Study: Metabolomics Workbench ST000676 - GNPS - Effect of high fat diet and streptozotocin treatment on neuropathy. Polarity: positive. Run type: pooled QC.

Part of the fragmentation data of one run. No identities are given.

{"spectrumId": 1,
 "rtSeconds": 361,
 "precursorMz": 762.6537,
 "data": [[184.0724,3],[577.5184,100],[621.4884,11],[704.5764,4]]}

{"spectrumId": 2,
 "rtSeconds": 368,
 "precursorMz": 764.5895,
 "data": [[184.0725,14],[337.2711,3],[623.5026,47],[706.5370,100]]}

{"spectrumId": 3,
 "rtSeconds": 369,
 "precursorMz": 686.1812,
 "data": [[149.0236,1],[207.0332,3],[223.0623,9],[225.0396,1],[266.9984,4],[281.0519,15],[297.0829,7],[341.0203,4],[355.0697,42],[371.1022,32],[373.0814,4],[391.2831,2],[429.0904,12],[669.1632,3],[684.0019,1],[686.1771,100]]}

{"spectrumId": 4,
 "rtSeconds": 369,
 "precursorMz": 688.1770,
 "data": [[207.0336,3],[223.0613,7],[224.0646,1],[225.0591,2],[266.9953,3],[268.9999,2],[281.0518,10],[282.0532,3],[283.0473,7],[297.0813,4],[298.0819,2],[299.0780,2],[341.0166,3],[342.0110,2],[343.0129,2],[355.0709,18],[356.0684,11],[357.0690,24],[371.1009,11],[372.1081,6],[373.0969,16],[375.0940,2],[429.0819,2],[429.1053,2],[430.0813,2],[431.0880,8],[671.1569,2],[688.1826,100]]}

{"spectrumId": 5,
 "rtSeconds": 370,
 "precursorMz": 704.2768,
 "data": [[124.9978,2],[184.0725,100],[185.0763,12],[282.2802,6],[685.5590,3],[686.5696,5]]}

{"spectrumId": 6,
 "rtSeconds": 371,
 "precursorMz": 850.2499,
 "data": [[207.0317,1],[221.0842,2],[223.0642,4],[266.9997,4],[281.0515,11],[297.0824,4],[341.0186,12],[355.0709,46],[371.1016,38],[389.1118,1],[415.0370,2],[429.0888,19],[445.1208,24],[463.1302,1],[503.1092,7],[519.1385,5],[577.1260,4],[593.1613,1],[799.1807,1],[815.2142,23],[850.2521,100]]}

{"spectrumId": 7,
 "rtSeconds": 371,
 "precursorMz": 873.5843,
 "data": [[184.0735,2],[613.5560,100],[688.6302,2],[873.5891,34]]}

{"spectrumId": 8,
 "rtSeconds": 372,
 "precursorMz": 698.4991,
 "data": [[119.0853,12],[309.2415,2],[311.2587,17],[339.2900,4],[360.2323,2],[388.2625,10],[413.3255,2],[547.3979,3],[557.4911,9],[681.3698,2],[681.4725,75],[698.5071,100]]}

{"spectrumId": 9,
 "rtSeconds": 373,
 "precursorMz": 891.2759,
 "data": [[59.0623,4],[613.5541,51],[614.5595,100],[705.5817,40],[706.5847,96],[752.0273,2],[791.6639,4],[792.6622,4],[793.6572,3],[806.5512,3],[811.6602,2],[832.5889,2],[833.5890,5],[873.5745,10],[873.6074,5],[874.5903,61],[891.2809,85]]}

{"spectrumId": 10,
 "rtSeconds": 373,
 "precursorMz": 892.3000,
 "data": [[59.0626,4],[589.5194,5],[613.5371,8],[613.5536,9],[613.5787,4],[614.5414,12],[614.5631,26],[614.5826,6],[615.5613,75],[705.5623,5],[705.6007,6],[706.5751,34],[706.6030,17],[707.5862,100],[753.0284,2],[794.6348,4],[806.5646,2],[808.5660,2],[828.5653,2],[832.5258,3],[833.5883,4],[834.5897,3],[834.6123,3],[874.5495,4],[874.5784,4],[874.6124,10],[875.5903,33],[875.6370,6]]}

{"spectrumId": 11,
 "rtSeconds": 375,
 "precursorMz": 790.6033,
 "data": [[184.0732,14],[603.5330,4],[604.5381,7],[605.5431,39],[649.5184,17],[732.5554,100]]}

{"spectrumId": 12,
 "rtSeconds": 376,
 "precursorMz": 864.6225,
 "data": [[184.0729,9],[679.5651,22],[806.5700,100]]}

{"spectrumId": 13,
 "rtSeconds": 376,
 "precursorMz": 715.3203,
 "data": [[184.0705,9],[204.1738,9],[553.5342,7],[573.4905,11],[574.4674,8],[574.4938,100],[600.4922,10],[600.5148,60],[603.5282,16],[706.5474,32],[712.4912,17]]}

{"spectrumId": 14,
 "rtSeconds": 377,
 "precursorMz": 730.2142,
 "data": [[184.0719,100],[185.0760,5],[308.2963,15],[310.3162,6],[532.5225,2],[550.5197,4],[588.5092,3],[589.5035,4],[711.5911,4],[712.5731,16]]}

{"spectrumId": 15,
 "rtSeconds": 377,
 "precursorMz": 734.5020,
 "data": [[124.9995,3],[184.0730,100],[185.0763,37],[186.0774,18],[732.2211,5]]}

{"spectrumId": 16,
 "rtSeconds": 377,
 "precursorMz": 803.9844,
 "data": [[86.0987,3],[95.0872,3],[124.9990,4],[184.0719,85],[219.1727,7],[219.1839,3],[603.5341,9],[604.5436,12],[605.5965,11],[605.6417,9],[617.5388,7],[617.5651,19],[618.5485,100],[618.6107,4],[621.4627,7],[621.4975,32],[623.6038,18],[623.6338,4],[641.6301,7],[688.6172,16],[745.4900,27],[782.5725,7],[782.6016,11],[783.5777,26],[784.5942,2],[785.6442,12],[785.6581,7],[786.5654,30]]}

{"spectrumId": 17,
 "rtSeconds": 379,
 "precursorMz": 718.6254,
 "data": [[124.9994,5],[184.0728,100],[185.0758,37],[577.5183,12],[700.5838,11],[716.2997,6]]}

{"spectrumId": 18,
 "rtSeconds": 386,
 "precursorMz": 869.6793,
 "data": [[184.0730,8],[185.0698,2],[386.2724,2],[681.5861,3],[682.5842,32],[683.5846,24],[684.5909,100],[782.5692,68],[810.5992,9],[811.5527,4],[811.5976,34],[869.6909,4]]}

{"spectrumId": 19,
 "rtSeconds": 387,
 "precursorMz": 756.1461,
 "data": [[124.9967,4],[184.0731,100],[185.0797,7],[262.2523,15],[546.5302,3],[558.5122,4],[558.5257,7],[558.5404,7],[572.4604,9],[572.4860,10],[575.5053,33],[576.5239,35],[576.5538,15],[600.5206,11],[629.5305,3],[696.4486,7],[696.4954,3],[697.4735,12],[731.5961,9],[732.5775,5],[737.5962,3],[738.5843,92],[738.6584,6],[753.5952,22]]}

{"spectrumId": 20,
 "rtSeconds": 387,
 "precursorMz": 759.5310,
 "data": [[86.0974,3],[124.9997,6],[184.0727,100],[185.0753,42],[496.3371,2],[497.3424,3],[757.1495,13]]}

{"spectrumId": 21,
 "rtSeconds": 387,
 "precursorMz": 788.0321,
 "data": [[184.0722,14],[185.0763,2],[603.5343,100]]}

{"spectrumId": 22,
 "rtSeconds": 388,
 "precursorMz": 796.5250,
 "data": [[184.0729,5],[264.2675,3],[579.5356,15],[580.5377,100],[616.6017,6],[617.5129,4],[653.5505,12],[655.5618,4],[737.4528,4],[778.6529,15],[779.5636,21]]}

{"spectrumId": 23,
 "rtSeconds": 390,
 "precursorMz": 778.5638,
 "data": [[184.0728,14],[262.2499,1],[264.2678,1],[579.5336,13],[580.5405,1],[593.5391,5],[598.5426,1],[598.5630,1],[603.5348,2],[605.5546,3],[606.5480,1],[635.5518,1],[637.5159,21],[720.5524,24],[760.6138,6],[778.5707,100]]}

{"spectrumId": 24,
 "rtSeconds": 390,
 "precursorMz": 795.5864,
 "data": [[184.0716,3],[579.5328,100],[606.5421,2],[607.5567,3],[608.5630,5],[609.5626,3],[610.5665,4],[626.5254,9],[653.5322,2],[654.5525,36],[760.5992,2],[777.6044,6],[778.5602,15],[784.6024,3]]}

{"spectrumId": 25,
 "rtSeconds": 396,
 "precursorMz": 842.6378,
 "data": [[184.0726,11],[657.5811,65],[701.5496,2],[784.5851,100]]}

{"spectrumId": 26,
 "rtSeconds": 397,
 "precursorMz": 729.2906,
 "data": [[184.0760,57],[264.2659,37],[264.2900,8],[265.2730,42],[266.2694,17],[313.2638,4],[339.2910,12],[339.3008,7],[340.2979,44],[530.5356,23],[531.5267,9],[536.5244,9],[547.5157,18],[548.5326,95],[549.5237,21],[549.5381,40],[549.5636,15],[551.5755,9],[565.5502,6],[566.5461,24],[566.5691,3],[567.5540,83],[567.6012,9],[588.5517,3],[710.5971,6],[710.6258,20],[711.5332,3],[711.5931,100]]}

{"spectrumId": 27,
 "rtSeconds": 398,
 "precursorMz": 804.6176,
 "data": [[184.0723,11],[605.5483,32],[619.5639,13],[621.4856,2],[745.4849,2],[746.5696,100]]}

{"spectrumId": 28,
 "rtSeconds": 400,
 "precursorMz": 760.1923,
 "data": [[184.0734,100],[185.0760,3],[281.0503,4],[341.0216,4],[355.0704,17],[371.1016,20],[429.0874,7],[445.1208,8],[758.1531,3],[760.2009,52]]}

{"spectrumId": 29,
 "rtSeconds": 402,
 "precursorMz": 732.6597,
 "data": [[86.0971,2],[124.9994,6],[184.0723,100],[185.0752,39],[591.5236,6],[714.5966,14],[730.2700,7]]}

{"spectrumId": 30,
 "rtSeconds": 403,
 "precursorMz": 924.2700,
 "data": [[207.0320,1],[221.0837,1],[223.0630,2],[266.9999,3],[281.0507,7],[297.0826,2],[341.0170,9],[355.0697,29],[371.1014,29],[415.0354,1],[429.0887,26],[445.1205,19],[503.1070,4],[519.1387,4],[577.1243,1],[593.1533,1],[630.6190,2],[651.1428,2],[667.1747,1],[792.6683,9],[810.6786,3],[873.2012,1],[889.2311,18],[890.6395,6],[924.2692,100]]}

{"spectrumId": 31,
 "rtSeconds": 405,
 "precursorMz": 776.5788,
 "data": [[184.0742,4],[339.2896,5],[340.2914,4],[341.2911,3],[385.2738,40],[386.2771,74],[387.2798,60],[388.2630,6],[389.3038,13],[390.2760,28],[391.2814,38],[392.2834,17],[508.2790,2],[509.2895,5],[510.2903,5],[591.5571,20],[634.5306,7],[635.5372,100],[758.5432,7],[774.0794,2]]}

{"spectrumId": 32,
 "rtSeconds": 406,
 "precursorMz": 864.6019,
 "data": [[264.2607,4],[264.2812,2],[339.2867,1],[561.5298,14],[574.6005,3],[586.5738,2],[586.6056,7],[604.5549,1],[604.5931,3],[604.6163,11],[622.6296,4],[679.5381,3],[679.5737,10],[679.5908,3],[723.4863,2],[763.5900,7],[766.6159,7],[766.6424,18],[766.6686,24],[780.5217,1],[782.5488,12],[782.5781,14],[784.6409,7],[784.6682,11],[784.6978,4],[846.6002,6],[846.6290,4],[864.5940,100]]}

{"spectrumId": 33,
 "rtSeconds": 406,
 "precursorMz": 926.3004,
 "data": [[73.0471,7],[281.0468,35],[281.0689,15],[283.0482,7],[298.0594,15],[341.0229,47],[343.0186,8],[355.0727,88],[355.0972,8],[356.0645,25],[357.0649,88],[371.0980,65],[371.1129,13],[372.0833,6],[372.1092,25],[373.0900,64],[429.0963,100],[430.0954,61],[431.0954,48],[445.1214,19],[446.1219,5],[447.1213,23],[505.1096,5],[792.6979,43],[793.7195,12],[891.2180,33],[891.2463,13],[891.2749,33]]}

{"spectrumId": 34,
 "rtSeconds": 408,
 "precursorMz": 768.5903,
 "data": [[184.0719,14],[627.5331,48],[760.5841,12],[768.5806,100]]}

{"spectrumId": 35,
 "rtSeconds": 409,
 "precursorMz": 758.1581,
 "data": [[124.9998,2],[184.0724,100],[185.0745,5],[480.3212,2],[733.6359,2],[739.6084,3],[740.6214,2],[755.1797,2],[755.6034,4]]}

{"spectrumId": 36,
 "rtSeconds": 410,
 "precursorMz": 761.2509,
 "data": [[86.0973,4],[124.9996,8],[184.0723,100],[185.0748,18],[496.3397,3],[758.1584,2],[759.1594,5]]}

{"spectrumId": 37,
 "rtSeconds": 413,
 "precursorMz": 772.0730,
 "data": [[125.0004,3],[184.0723,100],[185.0764,10],[262.2510,8],[263.2550,4],[339.2906,4],[341.3018,4],[573.5396,12],[574.5452,4],[575.5065,9],[591.5480,19],[592.5679,18],[593.5118,5],[599.5028,8],[600.5101,4],[610.5751,25],[628.5461,4],[629.5396,6],[630.5359,17],[630.5626,5],[723.4882,13],[724.4963,14],[753.6055,47],[754.6143,20],[760.5811,100],[761.5873,81],[762.6039,3],[772.0709,25]]}

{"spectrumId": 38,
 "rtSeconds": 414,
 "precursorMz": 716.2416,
 "data": [[107.0874,13],[184.0736,51],[326.2827,6],[339.2871,18],[341.2906,12],[377.2753,32],[575.4929,100],[575.5178,81],[577.5011,34],[601.5230,16]]}

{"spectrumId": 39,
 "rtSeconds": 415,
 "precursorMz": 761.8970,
 "data": [[86.0977,4],[125.0004,10],[184.0732,100],[184.9626,3],[185.0757,39],[496.3396,2],[497.3427,3],[578.5228,2],[759.1615,13]]}

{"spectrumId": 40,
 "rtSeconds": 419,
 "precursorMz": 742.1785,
 "data": [[264.2659,16],[278.2700,12],[278.2971,18],[341.2985,7],[562.5482,40],[562.5752,4],[586.5485,17],[601.5163,95],[603.5093,13],[603.5335,17],[603.5543,13],[627.5302,90],[627.5557,15],[724.6113,100]]}

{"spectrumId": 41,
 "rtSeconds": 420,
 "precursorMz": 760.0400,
 "data": [[124.9996,3],[184.0732,100],[758.1629,5]]}

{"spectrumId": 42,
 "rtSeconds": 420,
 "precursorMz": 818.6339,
 "data": [[184.0727,8],[633.5812,100],[677.5504,43],[760.5865,58]]}

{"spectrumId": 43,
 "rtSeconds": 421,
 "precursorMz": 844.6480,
 "data": [[184.0722,3],[659.5958,100],[786.5995,21]]}

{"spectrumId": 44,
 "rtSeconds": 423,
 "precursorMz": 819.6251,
 "data": [[184.0731,6],[633.5804,12],[634.5843,100],[678.5522,14],[760.5825,4],[761.5887,48]]}

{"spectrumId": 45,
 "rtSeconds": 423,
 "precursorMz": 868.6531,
 "data": [[184.0729,9],[683.5966,77],[810.6006,100]]}

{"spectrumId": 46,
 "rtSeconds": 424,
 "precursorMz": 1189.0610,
 "data": [[289.1497,6],[588.3167,3],[614.3268,3],[803.4010,3],[831.0286,3],[887.5762,4],[937.1112,7],[993.6474,7],[1050.1892,6],[1087.3417,8],[1087.6810,2],[1120.3595,38],[1120.6940,9],[1123.7222,6],[1139.3685,6],[1173.2610,9],[1177.3850,2],[1177.7157,6],[1183.3850,100],[1183.7239,26],[1184.0570,4],[1189.0625,9]]}

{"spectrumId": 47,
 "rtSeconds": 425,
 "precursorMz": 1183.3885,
 "data": [[289.1504,7],[402.2293,2],[588.3118,4],[614.3208,3],[713.3987,3],[716.3766,2],[781.4990,2],[803.4008,2],[831.0309,3],[887.5651,4],[902.4703,3],[937.1089,9],[993.6489,7],[996.5599,2],[1014.5522,2],[1050.1895,10],[1087.3317,10],[1087.6798,3],[1120.3569,43],[1120.6930,11],[1123.7350,9],[1139.3645,6],[1139.6959,2],[1173.2633,14],[1177.3906,3],[1177.7137,9],[1178.0442,4],[1183.3851,100]]}

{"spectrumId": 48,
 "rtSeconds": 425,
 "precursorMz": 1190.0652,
 "data": [[289.1490,5],[937.6110,3],[938.1019,3],[994.6527,3],[1050.6925,4],[1051.1931,4],[1051.6897,2],[1088.0082,3],[1088.3373,7],[1121.0358,8],[1121.3595,42],[1124.2200,2],[1124.7262,4],[1140.3788,6],[1174.2607,4],[1174.7719,2],[1178.3918,4],[1178.7087,9],[1184.0571,16],[1184.3885,100],[1184.7240,10],[1190.0573,10]]}

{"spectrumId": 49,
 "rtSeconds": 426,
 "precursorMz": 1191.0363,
 "data": [[289.1534,4],[610.3031,3],[738.3539,3],[825.3666,4],[825.3970,3],[826.3959,2],[832.5404,3],[937.0922,3],[995.1557,4],[1050.6975,2],[1089.3391,4],[1094.6886,3],[1094.9968,5],[1121.3599,2],[1121.7111,4],[1122.0437,6],[1122.3625,15],[1128.0034,3],[1128.0435,6],[1141.3994,3],[1175.2434,4],[1179.3821,6],[1179.7068,5],[1179.7456,2],[1184.7195,4],[1185.0522,19],[1185.3890,62],[1191.0444,100]]}

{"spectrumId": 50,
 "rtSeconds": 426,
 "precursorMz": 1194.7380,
 "data": [[289.1503,4],[614.3239,2],[831.0322,2],[887.5695,3],[937.1089,5],[993.6461,4],[1050.1959,5],[1087.3326,9],[1120.3597,28],[1120.6930,10],[1123.7334,4],[1139.3652,6],[1173.2681,3],[1173.7531,2],[1177.3882,2],[1177.7095,8],[1183.3888,100],[1183.7192,29],[1184.0490,6],[1189.0607,13],[1189.3911,3],[1194.7321,5]]}

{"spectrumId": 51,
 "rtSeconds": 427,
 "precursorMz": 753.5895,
 "data": [[266.2822,2],[339.2874,6],[340.2939,5],[363.2870,19],[364.2632,52],[365.2643,27],[389.3041,70],[390.3070,100],[391.2805,10],[414.2751,4],[415.2754,3],[512.3130,5],[513.3164,7],[611.5366,5],[612.5423,65],[735.5469,8],[751.1601,4]]}
